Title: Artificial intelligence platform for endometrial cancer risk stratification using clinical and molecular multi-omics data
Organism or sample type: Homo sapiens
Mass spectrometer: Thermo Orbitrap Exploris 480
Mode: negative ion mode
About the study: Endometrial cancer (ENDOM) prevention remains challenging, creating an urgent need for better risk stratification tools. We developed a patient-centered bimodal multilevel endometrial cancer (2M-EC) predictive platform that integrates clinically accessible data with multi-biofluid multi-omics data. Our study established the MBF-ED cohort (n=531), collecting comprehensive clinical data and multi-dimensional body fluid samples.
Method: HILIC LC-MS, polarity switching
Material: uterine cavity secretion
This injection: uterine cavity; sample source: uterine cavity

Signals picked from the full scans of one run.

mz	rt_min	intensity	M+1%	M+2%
585.085	7.84	3.0e5	34	-
405.101	7.84	3.0e5	22	-
569.108	7.84	2.9e5	-	-
631.074	7.84	2.8e5	-	-
487.104	7.84	2.7e5	-	-
97.029	7.84	2.6e5	-	-
221.067	7.85	1.2e6	10	-
465.122	7.85	9.2e5	21	-
341.109	7.85	5.1e5	18	-
425.130	7.85	4.7e5	19	-
505.988	7.85	3.6e5	-	-
658.231	7.85	2.9e5	-	-
819.873	7.86	4.3e5	-	-
78.959	7.87	3.9e6	-	-
583.088	7.87	2.7e5	-	-
102.020	7.88	3.9e5	-	-
259.022	7.88	3.1e5	-	-
582.118	7.89	4.7e5	26	-
425.081	7.90	1.8e6	18	9
187.109	7.90	2.7e5	-	-
103.040	7.91	9.5e5	-	-
447.063	7.91	5.5e5	18	-
307.151	7.91	4.7e5	16	-
124.007	7.94	4.4e5	-	-
103.040	7.96	9.8e5	-	-
490.006	7.98	4.4e5	-	-
80.917	7.99	5.4e5	-	-
178.973	7.99	3.1e5	-	-
154.062	8.03	2.4e6	-	-
326.000	8.03	1.1e6	-	-
73.029	8.03	5.6e5	-	-
96.970	8.04	2.5e6	-	-
195.051	8.04	1.5e6	-	-
243.997	8.04	3.0e5	-	-
408.003	8.06	6.7e5	-	-
584.323	8.06	5.3e5	56	-
124.007	8.06	4.5e5	-	-
654.012	8.06	2.7e5	-	-
146.966	8.08	6.3e5	-	-
73.029	8.08	5.8e5	-	-
572.009	8.08	3.2e5	-	-
222.015	8.09	1.0e6	-	-
272.883	8.09	4.5e5	-	-
194.906	8.11	3.2e6	-	-
103.040	8.11	1.2e6	-	-
116.072	8.11	6.8e5	-	-
195.906	8.11	5.2e5	10	-
236.953	8.11	3.4e5	-	-
282.157	8.11	3.0e5	-	-
116.929	8.12	2.3e6	-	-
73.029	8.17	6.0e5	-	-
96.970	8.18	2.7e6	-	-
274.141	8.18	5.8e5	-	-
233.067	8.18	4.3e5	-	-
212.093	8.18	3.8e5	-	-
112.052	8.18	3.5e5	-	-
554.123	8.18	3.0e5	-	-
307.151	8.19	5.7e5	14	-
633.126	8.22	4.6e5	27	12
611.144	8.23	1.6e6	27	12
75.009	8.23	1.0e6	-	-
305.069	8.23	9.0e5	30	-
116.072	8.23	6.0e5	-	-
882.868	8.24	4.1e5	-	-
187.109	8.25	3.4e5	-	-
290.088	8.25	3.3e5	-	-
136.965	8.28	4.9e5	-	-
855.849	8.29	3.8e5	26	38
134.895	8.31	4.2e5	-	-
211.109	8.31	2.8e5	-	-
75.009	8.32	1.2e6	-	-
73.029	8.32	6.1e5	-	-
103.040	8.33	1.3e6	-	-
302.065	8.34	5.0e5	-	-
168.043	8.38	1.3e6	6	10
242.080	8.38	7.4e5	-	-
413.215	8.38	3.0e5	-	-
364.961	8.39	3.2e5	-	-
74.025	8.41	8.9e5	-	-
116.072	8.41	6.5e5	-	-
102.020	8.41	4.4e5	-	-
75.009	8.42	1.1e6	-	-
196.994	8.42	4.3e5	-	-
308.187	8.43	3.2e5	-	-
326.197	8.46	4.9e5	-	-
545.172	8.48	1.5e6	21	6
383.119	8.48	8.4e5	15	-
587.183	8.48	4.7e5	35	-
665.214	8.49	1.7e6	30	9
350.109	8.49	1.1e6	16	-
288.072	8.49	8.7e5	14	-
728.210	8.49	6.0e5	37	-
221.067	8.49	3.2e5	-	-
627.175	8.49	3.0e5	28	-
318.083	8.51	3.7e5	-	-
315.041	8.52	5.6e5	-	-
96.970	8.56	3.1e6	-	-
73.029	8.59	5.7e5	-	-
78.959	8.62	2.9e6	-	-
116.072	8.63	5.5e5	-	-
134.047	8.69	4.8e5	-	-
75.009	8.72	1.2e6	-	-
116.929	8.72	1.1e6	-	-
116.072	8.74	6.5e5	-	-
73.030	8.74	5.9e5	-	-
90.028	8.74	5.0e5	-	-
827.267	8.75	3.4e5	31	-
126.905	8.80	1.5e6	-	-
855.849	8.80	4.2e5	-	-
134.895	8.80	4.0e5	-	-
341.999	8.82	5.6e5	-	-
157.062	8.82	4.3e5	-	-
111.009	8.82	3.5e5	-	-
300.005	8.84	3.7e5	15	-
175.072	8.85	4.7e5	-	-
121.029	8.85	3.2e5	-	-
74.025	8.86	7.2e5	-	-
131.083	8.90	2.0e6	6	-
75.009	8.90	1.2e6	-	-
87.009	8.91	3.2e5	-	-
191.020	8.92	3.3e6	7	-
111.009	8.92	5.3e5	7	-
124.040	8.93	3.1e5	-	-
74.025	8.94	8.8e5	-	-
116.072	8.94	6.3e5	-	-
116.929	8.96	5.7e5	-	-
290.088	8.99	1.1e6	-	-
291.083	9.00	3.4e6	11	2
73.030	9.02	5.3e5	-	-
124.007	9.02	2.6e5	-	-
124.040	9.03	4.6e5	-	-
102.020	9.03	4.6e5	-	-
116.929	9.05	5.0e5	-	-
74.025	9.06	8.1e5	-	-
140.035	9.08	4.3e5	-	-
255.107	9.09	6.5e5	8	-
173.104	9.10	2.9e6	7	-
96.970	9.11	1.6e6	-	-
78.959	9.11	1.3e6	-	-
73.029	9.12	5.3e5	-	-
109.041	9.14	3.5e5	-	-
116.072	9.15	8.1e5	-	-
124.040	9.15	6.4e5	-	-
134.047	9.17	4.7e5	-	-
75.009	9.18	1.4e6	-	-
126.905	9.18	7.5e5	-	-
109.041	9.18	3.3e5	-	-
141.017	9.19	3.9e6	-	-
90.028	9.19	6.6e5	-	-
128.035	9.19	4.4e5	-	-
124.007	9.19	3.7e5	-	-
101.024	9.19	3.2e5	-	-
96.970	9.20	1.6e6	-	-
227.101	9.20	8.3e5	-	-
112.052	9.20	4.4e5	-	-
73.030	9.21	5.9e5	-	-
313.186	9.21	5.6e5	14	-
154.062	9.21	4.9e5	-	-
116.929	9.23	1.3e6	-	-
230.076	9.23	3.0e5	-	-
283.130	9.24	7.9e5	17	-
310.174	9.24	3.4e5	-	-
141.017	9.25	3.4e6	-	-
327.181	9.25	3.2e6	19	-
326.197	9.25	4.8e5	-	-
819.873	9.30	3.7e5	21	-
73.030	9.31	5.7e5	-	-
78.919	9.33	5.5e5	-	-
141.017	9.38	3.4e6	-	-
103.040	9.39	2.3e6	-	-
75.009	9.39	1.5e6	-	-
74.025	9.39	1.1e6	-	-
116.072	9.39	6.8e5	-	-
121.030	9.39	4.4e5	-	-
102.020	9.40	4.6e5	-	-
134.047	9.40	4.2e5	-	-
855.849	9.41	3.7e5	-	-
73.030	9.42	6.0e5	-	-
78.919	9.43	6.5e5	-	-
119.017	9.44	4.4e5	-	-
78.919	9.49	6.4e5	-	-
96.970	9.50	1.2e6	-	-
141.017	9.51	3.3e6	-	-
73.030	9.51	5.9e5	-	-
124.007	9.51	3.5e5	-	-
75.009	9.52	1.3e6	-	-
116.072	9.52	6.7e5	-	-
80.917	9.55	7.5e5	-	-
88.040	9.56	6.6e5	-	-
121.030	9.56	4.2e5	-	-
212.093	9.56	3.5e5	-	-
115.040	9.56	2.7e5	-	-
78.919	9.57	8.1e5	-	-
242.000	9.57	3.2e5	-	-
217.098	9.64	2.8e5	-	-
141.017	9.66	3.1e6	-	-
195.051	9.66	1.1e6	-	-
80.917	9.66	8.5e5	-	-
882.868	9.66	6.6e5	-	-
236.105	9.66	6.2e5	-	-
